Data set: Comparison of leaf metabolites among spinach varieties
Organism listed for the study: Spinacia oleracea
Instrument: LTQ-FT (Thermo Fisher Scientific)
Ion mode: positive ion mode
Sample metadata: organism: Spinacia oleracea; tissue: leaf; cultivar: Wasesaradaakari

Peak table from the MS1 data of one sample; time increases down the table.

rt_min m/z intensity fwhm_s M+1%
49.64 1114.728 9.2e3 13 -
49.64 864.584 7.1e3 26 -
49.64 729.526 6.1e3 22 -
49.64 743.542 5.8e3 24 -
49.67 633.415 1.8e4 22 -
49.67 782.619 3.1e3 15 -
49.70 410.762 6.3e3 7 -
49.73 1232.792 8.9e3 28 -
49.73 810.880 8.4e3 114 -
49.77 1215.783 1.5e4 84 -
49.77 551.351 8.6e3 9 -
49.77 188.019 8.5e3 17 -
49.77 1140.592 5.3e3 26 -
49.80 1218.775 2.1e4 128 -
49.80 235.165 1.9e4 63 -
49.80 490.425 1.2e4 43 -
49.83 583.414 1.8e4 13 58
49.83 304.641 8.1e3 28 -
49.83 764.499 5.2e3 22 -
49.86 810.433 6.6e3 37 68
49.86 726.337 3.9e3 17 -
49.89 780.520 4.0e3 13 -
49.92 380.042 4.1e3 11 -
49.95 382.029 1.7e4 68 -
49.95 469.354 1.6e4 152 44
49.95 778.537 8.1e3 13 -
49.98 811.418 3.0e4 273 -
49.98 266.232 1.6e4 40 -
49.98 728.522 1.5e4 50 -
49.98 553.261 9.1e3 38 -
49.98 1123.713 4.0e3 14 -
50.04 772.584 6.1e3 14 -
50.07 352.244 1.1e4 29 -
50.07 380.038 5.8e3 27 -
50.07 1085.691 3.7e3 7 -
50.10 376.032 3.0e4 34 -
50.10 553.596 8.9e3 41 -
50.13 783.604 6.8e3 16 -
50.13 871.613 4.7e3 32 -
50.16 1120.728 1.6e4 147 -
50.16 864.584 7.8e3 21 -
50.16 469.323 3.1e3 12 -
50.19 732.562 2.0e4 23 38
50.19 601.425 1.4e4 11 -
50.19 930.615 1.3e4 25 -
50.19 608.268 1.3e4 117 -
50.19 768.563 7.8e3 20 -
50.19 1142.655 6.8e3 16 -
50.19 784.553 4.7e3 45 -
50.22 619.436 4.4e4 11 42
50.22 618.429 1.1e4 9 -
50.22 783.589 7.5e3 21 -
50.25 235.165 1.8e4 7 -
50.25 189.018 7.7e3 21 -
50.25 1287.171 6.2e3 18 -
50.25 785.460 4.3e3 7 -
50.28 1214.780 1.8e4 57 -
50.28 249.181 1.2e4 14 -
50.28 570.325 1.1e4 19 -
50.28 1085.695 8.0e3 11 -
50.28 1216.788 6.9e3 14 -
50.28 716.582 6.1e3 9 -
50.31 1200.765 2.9e4 141 62
50.31 382.029 1.2e4 12 -
50.31 778.537 7.0e3 18 -
50.34 235.165 1.7e4 7 -
50.34 1121.641 1.4e4 118 58
50.34 718.596 8.5e3 19 -
50.34 1126.686 7.8e3 43 -
50.37 1219.778 1.7e4 64 -
50.37 714.566 1.1e4 25 -
50.37 615.485 4.8e3 12 -
50.40 266.232 1.7e4 89 -
50.45 607.265 2.5e4 164 -
50.45 727.363 1.4e4 141 -
50.48 376.042 3.1e4 85 -
50.48 758.560 2.9e4 93 -
50.48 1118.657 6.2e3 69 -
50.51 726.479 1.4e4 27 -
50.54 615.498 4.0e4 34 55
50.54 609.264 2.1e4 76 -
50.54 1121.732 5.9e3 14 -
50.54 380.041 4.4e3 34 -
50.54 799.494 3.8e3 11 -
50.57 777.551 1.9e4 35 51
50.57 235.165 1.7e4 21 -
50.57 808.594 1.4e4 34 -
50.57 874.585 1.1e4 11 -
50.57 1106.671 1.0e4 103 -
50.57 795.548 6.7e3 12 -
50.60 815.507 2.1e4 34 -
50.60 616.407 1.4e4 35 -
50.60 394.323 1.2e4 18 -
50.60 1114.726 7.7e3 11 -
50.60 378.278 7.1e3 28 -
50.63 188.019 1.0e4 55 -
50.63 304.641 9.8e3 71 -
50.63 1288.169 9.3e3 18 -
50.63 794.562 8.6e3 18 -
50.66 376.032 4.3e4 18 -
50.66 799.534 1.8e4 39 56
50.66 794.543 1.1e4 32 -
50.66 380.023 6.3e3 14 -
50.69 871.496 4.7e3 21 -
50.72 726.360 4.0e4 158 -
50.72 382.029 1.3e4 66 -
50.72 816.511 1.0e4 28 -
50.72 1253.533 9.0e3 25 -
50.72 408.252 7.7e3 20 -
50.75 738.479 7.6e3 12 -
50.75 757.574 6.7e3 18 -
50.78 611.287 2.8e4 107 -
50.78 609.264 1.8e4 38 39
50.78 756.583 6.5e3 84 -
50.81 810.378 7.7e3 170 -
50.81 377.033 5.2e3 53 -
50.81 873.537 4.7e3 11 -
50.81 615.483 4.3e3 23 -
50.84 619.446 5.3e3 7 -
50.87 601.425 3.8e4 11 37
50.87 635.429 1.0e4 12 -
50.87 658.509 8.0e3 17 -
50.87 1139.588 6.6e3 99 -
50.87 378.270 4.1e3 11 -
50.90 618.428 4.2e4 12 -
50.90 1119.665 6.2e3 25 -
50.90 783.590 4.9e3 11 -
50.90 726.332 4.0e3 12 -
50.93 188.019 1.3e4 27 -
50.93 583.414 1.2e4 23 -
50.96 599.409 2.2e4 23 -
50.96 249.181 2.0e4 14 -
50.96 1101.718 1.8e4 16 -
50.96 871.593 1.7e4 24 -
50.96 714.565 1.2e4 12 -
50.98 378.026 1.9e4 83 -
50.98 435.789 9.7e3 23 -
50.98 871.612 8.8e3 49 -
50.98 1123.712 7.0e3 26 -
51.01 872.534 1.5e4 38 -
51.01 1286.166 1.4e4 22 -
51.04 643.587 3.8e4 196 -
51.04 756.523 1.6e4 80 52
51.04 667.607 1.5e4 113 -
51.04 1495.695 1.1e4 85 -
51.04 610.212 7.0e3 22 -
51.06 379.038 4.1e4 23 -
51.06 1122.643 8.9e3 16 -
51.09 1105.668 1.5e4 146 -
51.09 874.583 9.7e3 28 -
51.09 189.018 7.8e3 11 -
51.09 754.537 6.4e3 17 -
51.09 378.046 6.2e3 62 -
51.11 600.412 7.2e3 13 -
51.14 303.642 2.1e4 6 -
51.14 968.594 1.1e4 16 -
51.14 683.074 7.9e3 19 -
51.14 610.267 5.1e3 14 -
51.17 614.483 1.0e4 23 -
51.19 619.436 3.0e4 13 -
51.22 188.019 1.3e4 17 -
51.22 1133.742 8.4e3 34 -
51.24 202.430 1.6e4 12 -
51.27 644.591 2.1e4 58 -
51.27 394.322 1.7e4 13 -
51.27 249.181 1.5e4 30 -
51.27 623.286 1.5e4 28 -
51.27 740.523 8.9e3 13 -
51.30 607.322 4.0e4 22 41
51.30 607.340 2.8e4 14 -
51.30 607.231 1.3e4 19 -
51.30 202.427 8.4e3 22 -
51.30 607.368 6.7e3 17 -
51.33 842.469 1.8e4 24 -
51.33 732.562 1.4e4 17 -
51.33 1214.507 1.0e4 25 -
51.36 645.247 3.0e4 37 27
51.36 202.432 2.4e4 14 50
51.36 304.142 2.1e4 27 31
51.39 724.370 2.5e4 24 -
51.39 202.428 8.7e3 9 -
51.42 202.433 3.6e4 18 34
51.42 841.466 2.9e4 19 -
51.42 655.276 2.0e4 27 -
51.42 1214.621 1.2e4 9 -
51.42 608.234 6.9e3 11 -
51.45 1216.567 4.6e4 42 -
51.45 629.273 2.8e4 36 -
51.45 202.431 2.3e4 18 54
51.48 607.250 1.9e4 31 -
51.48 1495.695 1.8e4 33 -
51.48 639.282 1.3e4 8 -
51.53 1217.571 2.7e4 36 -
51.53 609.308 1.5e4 22 -
51.53 1121.640 1.4e4 30 -
51.56 1141.658 2.1e4 53 -
51.56 1124.621 1.1e4 25 -
51.58 778.546 2.0e4 23 -
51.61 1126.687 1.6e4 28 -
51.61 810.901 1.0e4 17 -
